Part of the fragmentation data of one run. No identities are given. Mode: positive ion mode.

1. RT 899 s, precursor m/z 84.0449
**weak** 79.919
**medium** 56.050 57.053
**strong** 84.045

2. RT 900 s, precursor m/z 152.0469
**medium** 79.000 97.010 100.014 115.964 133.975 138.980
**strong** 88.005 111.021

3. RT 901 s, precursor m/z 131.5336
**weak** 98.962
**medium** 97.010 115.964 116.972
**strong** 79.000 88.005

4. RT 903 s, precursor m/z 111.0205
**weak** 87.005
**medium** 70.066 77.999 97.010
**strong** 79.000 88.005

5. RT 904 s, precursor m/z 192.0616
**weak** 68.983 168.999
**medium** 72.045 78.985 82.014 96.996 100.025 123.965 146.030 150.022 151.036 169.034
**strong** 110.009 128.019

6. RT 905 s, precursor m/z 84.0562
**medium** 77.923
**strong** 56.050 57.054 84.056

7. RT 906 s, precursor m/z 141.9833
**weak** 80.097
**medium** 59.931 100.957 141.983
**strong** 118.968

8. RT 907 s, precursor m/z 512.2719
**weak** 120.848
**medium** 74.033 106.128 109.119 110.066 212.951 215.913 235.967 258.983 406.747 428.849 475.567
**strong** 194.941 217.957

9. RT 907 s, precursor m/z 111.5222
**weak** 91.006
**medium** 70.066 79.000 79.997 97.010 98.008
**strong** 88.005 89.003

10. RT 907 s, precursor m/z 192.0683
**medium** 72.045 78.985 82.014 100.025 123.965 146.030 150.022 151.035 168.998 169.035
**strong** 96.996 110.009 128.020 192.069

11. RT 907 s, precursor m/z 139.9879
**medium** 57.936 98.962 139.988
**strong** 116.972

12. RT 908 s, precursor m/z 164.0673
**medium** 113.964 118.035 123.041 141.051 146.063
**strong** 82.014 100.025

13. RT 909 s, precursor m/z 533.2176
**weak** 141.970 276.956
**medium** 51.032 79.991 101.050 139.121 153.881 160.874 215.781 215.794 219.961 426.050 497.196
**strong** 515.207

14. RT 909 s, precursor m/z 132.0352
**medium** 79.000 79.997 91.009 97.010 98.008 100.014 111.021 112.018 115.964 116.972 117.960
**strong** 88.005 89.003

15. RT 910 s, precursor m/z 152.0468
**weak** 69.994
**medium** 79.000 97.010 100.014 115.964 133.975 138.980
**strong** 88.005 111.021

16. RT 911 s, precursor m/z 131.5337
**medium** 97.010 111.021 115.964
**strong** 79.000 88.005

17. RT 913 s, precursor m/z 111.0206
**weak** 70.066 77.999
**medium** 97.010
**strong** 79.000 88.005

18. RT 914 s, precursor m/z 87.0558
**medium** 59.061 87.056
**strong** 70.066

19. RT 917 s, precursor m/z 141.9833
**medium** 59.931 100.087 100.957 141.984
**strong** 118.968

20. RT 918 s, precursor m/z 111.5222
**weak** 100.012
**medium** 70.066 79.000 79.997 97.010 98.008
**strong** 88.005 89.003

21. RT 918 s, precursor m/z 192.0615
**weak** 120.011
**medium** 72.045 78.985 82.014 100.025 123.965 146.030 150.022 151.035 168.998 169.035
**strong** 96.996 110.009 128.019

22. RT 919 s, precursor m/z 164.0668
**medium** 113.964 118.035 123.040 140.973 141.051 146.063
**strong** 82.014 100.025

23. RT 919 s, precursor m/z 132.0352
**weak** 116.972
**medium** 79.000 79.997 97.010 98.008 100.014 111.021 112.018 115.964 117.960
**strong** 88.005 89.003

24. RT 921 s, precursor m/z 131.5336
**medium** 79.000 97.010 111.021 115.964
**strong** 88.005

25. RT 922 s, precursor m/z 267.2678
**weak** 95.086 206.144 215.149
**medium** 83.086 185.128 212.144 226.155
**strong** 194.134 203.139

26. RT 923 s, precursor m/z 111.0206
**medium** 70.066 87.005 97.010
**strong** 79.000 88.005

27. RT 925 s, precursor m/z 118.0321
**medium** 56.042 58.066 59.074 68.984 76.074 76.934 85.963 88.987 112.967 118.032
**strong** 77.006 95.016

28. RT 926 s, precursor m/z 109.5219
**strong** 77.999 87.005

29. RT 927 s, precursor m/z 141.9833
**weak** 94.095 121.029
**medium** 59.931 100.087 100.957 141.984
**strong** 118.968

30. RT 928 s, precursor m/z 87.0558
**medium** 59.061 87.056
**strong** 70.066

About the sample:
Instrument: Q Exactive
Sample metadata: run type: blank; method: C18 reversed phase UPLC, positive mode, Q Exactive
Title: Massive Cotton pos gutcontent faeces
